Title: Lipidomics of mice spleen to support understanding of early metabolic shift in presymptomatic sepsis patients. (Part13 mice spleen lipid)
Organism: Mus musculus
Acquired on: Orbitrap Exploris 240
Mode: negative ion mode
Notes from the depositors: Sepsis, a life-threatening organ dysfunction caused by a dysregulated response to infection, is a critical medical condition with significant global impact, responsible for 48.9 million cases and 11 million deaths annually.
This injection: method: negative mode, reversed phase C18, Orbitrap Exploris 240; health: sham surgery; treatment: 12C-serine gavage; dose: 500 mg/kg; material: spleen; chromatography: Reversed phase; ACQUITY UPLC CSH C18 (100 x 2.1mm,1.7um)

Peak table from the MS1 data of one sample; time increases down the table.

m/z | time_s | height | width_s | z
712.838 | 868 | 1.0e5 | 7 | -
1446.242 | 868 | 1.0e5 | 3 | -
644.850 | 868 | 9.9e4 | 22 | -
1474.206 | 869 | 7.0e5 | 5 | 1
1484.234 | 869 | 6.4e5 | 5 | -
1489.231 | 869 | 5.0e5 | 5 | -
229.920 | 872 | 1.0e5 | 11 | -
1361.208 | 873 | 4.6e5 | 7 | 1
1285.193 | 873 | 3.8e5 | 11 | 1
1283.194 | 873 | 2.3e5 | 12 | 1
219.845 | 873 | 2.0e5 | 12 | -
1382.110 | 873 | 1.4e5 | 5 | 1
221.842 | 873 | 1.4e5 | 11 | -
341.049 | 873 | 1.2e5 | 11 | -
303.939 | 873 | 1.0e5 | 9 | -
261.892 | 873 | 1.6e5 | 11 | -
207.837 | 873 | 1.5e5 | 11 | -
215.868 | 873 | 1.1e5 | 11 | -
1311.205 | 874 | 3.9e5 | 8 | 1
711.625 | 874 | 2.4e5 | 3 | 1
205.840 | 874 | 1.5e5 | 11 | -
762.622 | 874 | 1.3e5 | 3 | -
694.635 | 874 | 7.7e5 | 4 | 1
684.607 | 874 | 3.1e5 | 4 | 1
1340.193 | 876 | 5.6e5 | 4 | 1
1331.305 | 876 | 5.2e5 | 4 | 1
1233.257 | 876 | 4.7e5 | 5 | 1
1332.171 | 876 | 3.7e5 | 5 | 1
1350.232 | 876 | 3.4e5 | 4 | 1
1330.173 | 876 | 1.9e5 | 4 | 1
668.620 | 876 | 1.3e5 | 3 | -
1225.226 | 876 | 2.2e5 | 7 | 1
748.402 | 876 | 2.0e5 | 3 | 1
1025.162 | 876 | 1.3e5 | 8 | 1
1301.244 | 877 | 2.4e5 | 7 | 1
1100.200 | 877 | 1.8e5 | 8 | 1
1223.227 | 877 | 1.5e5 | 7 | 1
706.636 | 878 | 1.2e5 | 3 | 1
697.610 | 879 | 2.4e5 | 3 | 1
870.703 | 879 | 1.0e5 | 3 | -
378.918 | 880 | 3.6e5 | 107 | -
670.591 | 880 | 3.2e5 | 4 | 1
1253.216 | 880 | 1.9e5 | 9 | -
1293.225 | 880 | 4.0e5 | 4 | 1
965.194 | 880 | 1.2e5 | 5 | -
877.215 | 880 | 1.0e5 | 3 | 1
1367.159 | 880 | 1.0e5 | 11 | -
1399.235 | 881 | 7.3e5 | 11 | 1
224.027 | 881 | 7.2e5 | 4 | 1
297.047 | 881 | 5.8e5 | 3 | -
225.025 | 881 | 5.7e5 | 3 | -
1217.134 | 881 | 5.0e5 | 5 | -
1397.237 | 881 | 4.8e5 | 11 | -
240.059 | 881 | 3.0e5 | 3 | -
203.087 | 881 | 2.9e5 | 3 | -
241.056 | 881 | 2.9e5 | 3 | -
1311.186 | 881 | 2.8e5 | 3 | -
1173.289 | 881 | 2.5e5 | 4 | 1
1495.363 | 881 | 2.2e5 | 3 | 1
1482.345 | 881 | 1.8e5 | 4 | 1
387.097 | 881 | 1.7e5 | 3 | -
298.047 | 881 | 1.4e5 | 3 | -
203.074 | 881 | 1.3e5 | 3 | -
1249.307 | 881 | 1.3e5 | 3 | 1
952.235 | 881 | 1.0e5 | 3 | 1
1395.346 | 881 | 9.9e4 | 3 | -
1218.135 | 882 | 6.3e5 | 5 | 1
1222.129 | 882 | 2.1e5 | 4 | -
890.684 | 882 | 1.1e5 | 4 | -
743.139 | 882 | 3.6e5 | 7 | -
745.138 | 882 | 2.1e5 | 7 | 1
259.934 | 882 | 1.0e5 | 73 | -
744.139 | 884 | 2.5e5 | 7 | -
1298.171 | 884 | 2.1e5 | 3 | 1
1297.171 | 884 | 1.3e5 | 3 | -
1342.267 | 885 | 1.4e5 | 7 | -
1398.236 | 886 | 6.5e5 | 11 | -
713.574 | 886 | 5.2e5 | 3 | 1
219.845 | 886 | 2.2e5 | 9 | -
261.892 | 886 | 1.9e5 | 8 | -
781.562 | 886 | 1.7e5 | 5 | 1
221.842 | 886 | 1.6e5 | 9 | -
1277.099 | 886 | 1.5e5 | 9 | 1
493.242 | 886 | 1.5e5 | 9 | 1
299.002 | 886 | 1.5e5 | 9 | -
215.868 | 886 | 1.5e5 | 9 | -
712.577 | 886 | 1.3e5 | 4 | -
263.889 | 886 | 1.3e5 | 9 | -
229.921 | 886 | 1.0e5 | 9 | -
1401.234 | 887 | 4.3e5 | 11 | 1
784.403 | 887 | 3.6e5 | 5 | 1
794.432 | 887 | 2.3e5 | 4 | 1
1237.255 | 887 | 1.9e5 | 7 | -
1440.193 | 887 | 1.7e5 | 22 | -
1280.098 | 887 | 1.3e5 | 11 | 1
256.955 | 887 | 1.2e5 | 10 | -
785.535 | 887 | 1.1e5 | 3 | 1
502.138 | 888 | 1.3e5 | 8 | -
205.840 | 888 | 1.5e5 | 9 | -
1174.289 | 888 | 1.3e5 | 4 | 1
1173.290 | 888 | 1.1e5 | 4 | -
207.837 | 889 | 1.6e5 | 9 | -
1187.251 | 890 | 8.4e5 | 6 | 1
1301.244 | 890 | 3.3e5 | 5 | 1
1225.226 | 890 | 2.8e5 | 5 | 1
1223.226 | 890 | 1.8e5 | 6 | 1
1306.225 | 890 | 1.0e5 | 5 | -
1324.139 | 890 | 1.0e5 | 3 | -
1416.221 | 890 | 7.4e5 | 3 | 1
1414.223 | 890 | 4.2e5 | 3 | 1
1405.326 | 890 | 3.3e5 | 3 | 1
1097.201 | 890 | 3.2e5 | 7 | 1
1406.192 | 890 | 2.9e5 | 3 | 1
1311.207 | 890 | 2.1e5 | 12 | -
1424.250 | 890 | 2.1e5 | 3 | 1
1405.197 | 890 | 1.5e5 | 3 | -
1369.148 | 892 | 1.9e5 | 5 | -
1367.142 | 892 | 1.2e5 | 7 | -
1441.191 | 892 | 2.1e5 | 23 | 1
1086.129 | 892 | 1.5e5 | 11 | 1
1025.161 | 892 | 1.3e5 | 10 | -
1371.150 | 892 | 1.1e5 | 5 | 1
239.060 | 893 | 8.3e5 | 3 | -
1251.216 | 893 | 6.9e5 | 30 | -
313.078 | 893 | 6.3e5 | 3 | 1
297.047 | 893 | 4.6e5 | 3 | -
224.027 | 893 | 4.4e5 | 3 | -
225.025 | 893 | 3.6e5 | 3 | -
1253.215 | 893 | 2.0e5 | 5 | -
240.059 | 893 | 1.1e5 | 4 | -
1337.268 | 894 | 3.6e5 | 20 | 1
684.606 | 894 | 8.0e5 | 5 | 1
711.625 | 895 | 4.9e5 | 4 | 1
762.622 | 895 | 2.2e5 | 4 | 1
1439.194 | 895 | 1.4e5 | 22 | -
1443.188 | 896 | 1.1e5 | 22 | -
502.138 | 897 | 1.2e5 | 9 | -
261.892 | 898 | 1.7e5 | 9 | -
215.868 | 898 | 1.2e5 | 9 | -
1173.290 | 898 | 1.0e5 | 7 | 1
1302.245 | 898 | 1.5e5 | 5 | -
205.840 | 898 | 1.5e5 | 9 | -
221.842 | 898 | 1.3e5 | 9 | -
1304.242 | 898 | 1.1e5 | 5 | -
229.921 | 898 | 1.0e5 | 9 | -
1099.201 | 899 | 2.1e5 | 5 | 1
1372.195 | 900 | 1.7e5 | 3 | -
1373.182 | 900 | 1.2e5 | 3 | 1
263.889 | 900 | 1.1e5 | 9 | -
219.845 | 901 | 1.9e5 | 9 | -
207.837 | 901 | 1.6e5 | 9 | -
1491.242 | 904 | 1.0e5 | 5 | 1
224.027 | 904 | 3.0e5 | 3 | -
743.139 | 904 | 2.5e5 | 9 | 1
696.651 | 904 | 1.7e5 | 4 | 1
1495.964 | 904 | 1.1e5 | 5 | 1
776.433 | 904 | 1.0e5 | 3 | 1
239.060 | 905 | 5.5e5 | 4 | -
313.078 | 905 | 3.8e5 | 3 | 1
297.047 | 905 | 2.5e5 | 3 | -
225.025 | 905 | 2.4e5 | 3 | -
1279.301 | 905 | 1.3e5 | 11 | 1
1489.272 | 905 | 1.1e5 | 6 | -
1490.247 | 906 | 1.0e5 | 5 | -
1445.944 | 908 | 1.4e5 | 8 | 1
1278.301 | 908 | 1.3e5 | 12 | -
1277.301 | 908 | 1.0e5 | 11 | -
1395.932 | 908 | 1.8e5 | 5 | 1
205.840 | 910 | 1.6e5 | 8 | -
1471.960 | 910 | 5.9e5 | 8 | 1
1443.931 | 910 | 2.7e5 | 5 | 1
261.892 | 910 | 2.3e5 | 9 | -
207.837 | 910 | 1.7e5 | 8 | -
1493.947 | 910 | 1.4e5 | 5 | 1
215.868 | 911 | 1.2e5 | 9 | -
229.921 | 911 | 1.2e5 | 8 | -
263.889 | 912 | 1.5e5 | 8 | -
299.002 | 912 | 1.3e5 | 20 | -
219.845 | 912 | 3.2e5 | 8 | -
502.138 | 912 | 2.3e5 | 7 | 1
221.842 | 912 | 2.2e5 | 8 | -
492.109 | 912 | 1.6e5 | 7 | 1
493.242 | 912 | 1.5e5 | 9 | 1
512.166 | 912 | 1.1e5 | 7 | 1
1469.946 | 913 | 8.7e5 | 4 | 1
723.478 | 914 | 1.1e5 | 5 | 2
239.060 | 915 | 4.1e5 | 5 | -
297.047 | 915 | 1.8e5 | 4 | -
225.025 | 915 | 1.8e5 | 3 | -
313.078 | 916 | 2.6e5 | 5 | 1
224.027 | 916 | 2.3e5 | 3 | 1
1495.962 | 917 | 1.4e5 | 5 | 1
1473.980 | 918 | 6.7e5 | 5 | 1
207.837 | 922 | 1.5e5 | 7 | -
205.840 | 922 | 1.4e5 | 9 | -
504.135 | 922 | 1.1e5 | 7 | -
1423.964 | 924 | 5.0e5 | 5 | 1
1445.946 | 924 | 1.4e5 | 6 | 1
239.060 | 925 | 3.0e5 | 5 | -
224.027 | 925 | 1.4e5 | 3 | -
225.025 | 925 | 1.1e5 | 3 | -
313.078 | 926 | 1.9e5 | 4 | 1
297.047 | 926 | 1.2e5 | 4 | -
1471.962 | 927 | 5.7e5 | 5 | 1
492.109 | 929 | 1.0e5 | 9 | -
1475.995 | 929 | 6.4e5 | 5 | 1
1497.977 | 929 | 1.2e5 | 5 | 1
223.028 | 935 | 5.1e5 | 4 | -
1425.980 | 939 | 2.2e5 | 6 | 1
1473.978 | 940 | 2.9e5 | 5 | 1
1478.011 | 942 | 3.7e5 | 5 | 1
223.028 | 944 | 3.7e5 | 4 | -
223.028 | 952 | 2.4e5 | 5 | -
1427.995 | 952 | 1.5e5 | 5 | 1
1454.011 | 953 | 1.5e5 | 6 | 1
1053.885 | 992 | 3.3e5 | 4 | 1
919.708 | 1011 | 1.3e5 | 10 | 1
377.273 | 1012 | 1.4e5 | 211 | -
491.359 | 1012 | 1.6e5 | 9 | 1
504.135 | 1082 | 1.1e5 | 280 | -
339.200 | 1126 | 2.2e5 | 439 | -
502.138 | 1140 | 1.6e5 | 298 | -
261.892 | 1141 | 2.2e5 | 265 | -
421.226 | 1158 | 1.3e5 | 289 | -
393.171 | 1160 | 1.2e5 | 233 | -
296.890 | 1185 | 1.2e5 | 188 | -
379.156 | 1194 | 1.1e5 | 219 | -
469.913 | 1206 | 1.6e5 | 96 | -
333.938 | 1222 | 2.4e5 | 168 | -
323.909 | 1227 | 1.3e5 | 182 | -
537.901 | 1234 | 1.3e5 | 99 | -
240.929 | 1234 | 1.1e5 | 146 | -
265.951 | 1235 | 2.1e5 | 186 | -
212.911 | 1244 | 1.2e5 | 83 | -
568.840 | 1247 | 1.0e5 | 114 | -
595.859 | 1250 | 1.0e5 | 111 | -
401.925 | 1252 | 1.7e5 | 159 | -
367.906 | 1254 | 2.3e5 | 144 | 1
299.919 | 1255 | 1.2e5 | 147 | -
374.906 | 1256 | 2.7e5 | 120 | -
435.894 | 1256 | 1.4e5 | 116 | -
306.919 | 1258 | 4.0e5 | 134 | -
238.932 | 1258 | 3.2e5 | 207 | -
580.866 | 1258 | 1.1e5 | 14 | -
510.881 | 1259 | 3.1e5 | 86 | -
578.869 | 1259 | 3.0e5 | 45 | -
442.894 | 1259 | 2.4e5 | 108 | -
605.888 | 1259 | 1.4e5 | 99 | -
308.917 | 1259 | 1.3e5 | 101 | -
662.834 | 1259 | 1.3e5 | 9 | -
444.891 | 1259 | 1.3e5 | 68 | -
782.830 | 1260 | 2.1e5 | 7 | -
714.843 | 1260 | 2.1e5 | 7 | -
352.912 | 1260 | 1.5e5 | 4 | -
215.868 | 1260 | 1.5e5 | 46 | -
850.817 | 1260 | 1.2e5 | 7 | 1
741.860 | 1260 | 1.1e5 | 18 | -
371.901 | 1260 | 4.6e5 | 7 | -
507.876 | 1260 | 2.5e5 | 8 | -
646.856 | 1260 | 2.3e5 | 21 | -
575.863 | 1260 | 1.8e5 | 5 | -
711.837 | 1260 | 1.7e5 | 8 | -
779.825 | 1260 | 1.6e5 | 6 | 1
503.881 | 1260 | 1.4e5 | 37 | -
847.812 | 1260 | 1.3e5 | 7 | -
918.805 | 1260 | 1.2e5 | 5 | -
217.866 | 1260 | 1.2e5 | 17 | -
673.874 | 1260 | 1.2e5 | 77 | -
825.820 | 1260 | 1.1e5 | 4 | -
203.082 | 1260 | 1.1e5 | 13 | -
716.842 | 1260 | 1.0e5 | 7 | -
430.928 | 1261 | 4.2e5 | 7 | -
439.888 | 1261 | 4.0e5 | 7 | -
643.850 | 1261 | 3.0e5 | 4 | -
343.994 | 1261 | 2.5e5 | 20 | 1
838.853 | 1261 | 1.6e5 | 5 | -
203.074 | 1261 | 1.4e5 | 6 | -
730.820 | 1261 | 1.4e5 | 8 | -
798.807 | 1261 | 1.2e5 | 8 | -
915.798 | 1261 | 1.0e5 | 4 | -
410.812 | 1261 | 1.0e5 | 4 | -
724.872 | 1262 | 6.4e5 | 5 | 1
604.871 | 1262 | 5.6e5 | 5 | -
566.903 | 1262 | 4.1e5 | 7 | 1
740.846 | 1262 | 4.0e5 | 5 | -
672.858 | 1262 | 4.0e5 | 6 | -
792.860 | 1262 | 4.0e5 | 6 | 1
634.890 | 1262 | 3.8e5 | 6 | 1
203.087 | 1262 | 3.4e5 | 10 | -
808.833 | 1262 | 3.2e5 | 5 | -
468.896 | 1262 | 3.0e5 | 7 | -
498.915 | 1262 | 2.8e5 | 7 | 1
702.877 | 1262 | 2.8e5 | 7 | 1
860.847 | 1262 | 2.8e5 | 6 | 1
802.815 | 1262 | 2.2e5 | 5 | -
928.835 | 1262 | 2.1e5 | 5 | -
944.807 | 1262 | 2.0e5 | 4 | 1
922.816 | 1262 | 2.0e5 | 5 | 1
1012.796 | 1262 | 1.6e5 | 3 | 1
938.789 | 1262 | 1.6e5 | 4 | 1
400.909 | 1262 | 1.5e5 | 7 | -
756.821 | 1262 | 1.5e5 | 5 | 1
996.823 | 1262 | 1.4e5 | 5 | -
332.922 | 1262 | 1.3e5 | 8 | -
776.814 | 1262 | 1.3e5 | 7 | -
594.845 | 1262 | 1.2e5 | 14 | -
824.809 | 1262 | 1.1e5 | 8 | -
764.848 | 1262 | 1.1e5 | 7 | -
832.835 | 1262 | 1.1e5 | 6 | -
582.880 | 1262 | 5.7e5 | 7 | 1
650.867 | 1262 | 5.6e5 | 7 | 1
718.854 | 1262 | 4.9e5 | 6 | 1
446.905 | 1262 | 4.6e5 | 10 | -
536.884 | 1262 | 4.4e5 | 6 | -
786.841 | 1262 | 4.1e5 | 6 | 1
310.931 | 1262 | 3.8e5 | 15 | -
770.865 | 1262 | 2.6e5 | 5 | 1
876.820 | 1262 | 2.4e5 | 5 | 1
666.841 | 1262 | 2.3e5 | 5 | -
734.828 | 1262 | 1.9e5 | 7 | 1
712.838 | 1262 | 1.7e5 | 10 | 1
990.804 | 1262 | 1.7e5 | 4 | -
906.840 | 1262 | 1.6e5 | 5 | -
530.867 | 1262 | 1.5e5 | 9 | -
866.795 | 1262 | 1.4e5 | 7 | 1
870.803 | 1262 | 1.3e5 | 7 | 1
892.796 | 1262 | 1.3e5 | 5 | 1
1006.778 | 1262 | 1.2e5 | 4 | -
688.832 | 1262 | 1.2e5 | 5 | -
960.782 | 1262 | 1.2e5 | 3 | 1
916.800 | 1262 | 1.1e5 | 8 | -
514.893 | 1263 | 5.3e5 | 9 | 1
854.828 | 1263 | 2.7e5 | 6 | 1
598.854 | 1263 | 1.8e5 | 9 | -
696.860 | 1263 | 1.5e5 | 8 | -
848.811 | 1263 | 1.3e5 | 7 | 1
934.785 | 1263 | 1.3e5 | 6 | -
828.823 | 1263 | 1.2e5 | 7 | -
708.827 | 1263 | 1.2e5 | 7 | -
378.918 | 1263 | 6.4e5 | 10 | -
628.873 | 1263 | 1.6e5 | 10 | 1
254.917 | 1263 | 1.5e5 | 9 | -
526.866 | 1263 | 1.1e5 | 6 | -
322.904 | 1264 | 1.3e5 | 7 | -
640.840 | 1264 | 1.2e5 | 8 | -
644.850 | 1265 | 1.5e5 | 17 | -
390.892 | 1265 | 1.3e5 | 7 | -
724.809 | 1265 | 1.2e5 | 6 | -
792.794 | 1265 | 1.1e5 | 9 | -
560.886 | 1269 | 1.2e5 | 13 | -
492.898 | 1269 | 1.2e5 | 15 | -
352.853 | 1270 | 6.3e5 | 3 | -
205.988 | 1270 | 5.8e5 | 3 | -
241.946 | 1270 | 5.2e5 | 3 | -
227.894 | 1270 | 4.8e5 | 3 | -
229.921 | 1270 | 4.7e5 | 3 | -
420.841 | 1270 | 4.0e5 | 3 | -
231.918 | 1270 | 3.7e5 | 3 | 1
231.932 | 1270 | 3.6e5 | 3 | -
247.983 | 1270 | 1.8e5 | 5 | -
618.786 | 1270 | 1.3e5 | 3 | -
233.931 | 1270 | 1.3e5 | 3 | -
416.846 | 1270 | 1.2e5 | 2 | -
219.863 | 1270 | 1.1e5 | 3 | -
576.863 | 1271 | 2.1e5 | 14 | -
424.911 | 1271 | 1.4e5 | 21 | -
272.959 | 1271 | 1.3e5 | 26 | 1
508.876 | 1273 | 2.2e5 | 24 | 1
203.074 | 1274 | 1.6e5 | 3 | -
706.821 | 1274 | 1.4e5 | 16 | -
356.923 | 1274 | 1.3e5 | 19 | -
201.071 | 1274 | 1.1e5 | 3 | -
352.853 | 1276 | 4.9e5 | 3 | -
227.894 | 1276 | 3.4e5 | 3 | -
205.988 | 1276 | 3.2e5 | 3 | -
307.936 | 1276 | 1.1e5 | 3 | -
304.870 | 1276 | 1.0e5 | 3 | -
252.927 | 1276 | 1.0e5 | 17 | -
554.869 | 1278 | 1.2e5 | 27 | -
638.833 | 1280 | 1.8e5 | 26 | -
352.853 | 1283 | 4.0e5 | 3 | -
241.946 | 1283 | 2.4e5 | 3 | -
205.988 | 1283 | 2.2e5 | 3 | -
361.889 | 1283 | 1.9e5 | 3 | -
482.812 | 1283 | 1.1e5 | 3 | -
249.978 | 1297 | 6.5e5 | 3 | -
352.854 | 1297 | 3.4e5 | 3 | -
205.988 | 1297 | 1.3e5 | 3 | -
361.889 | 1297 | 1.0e5 | 3 | -
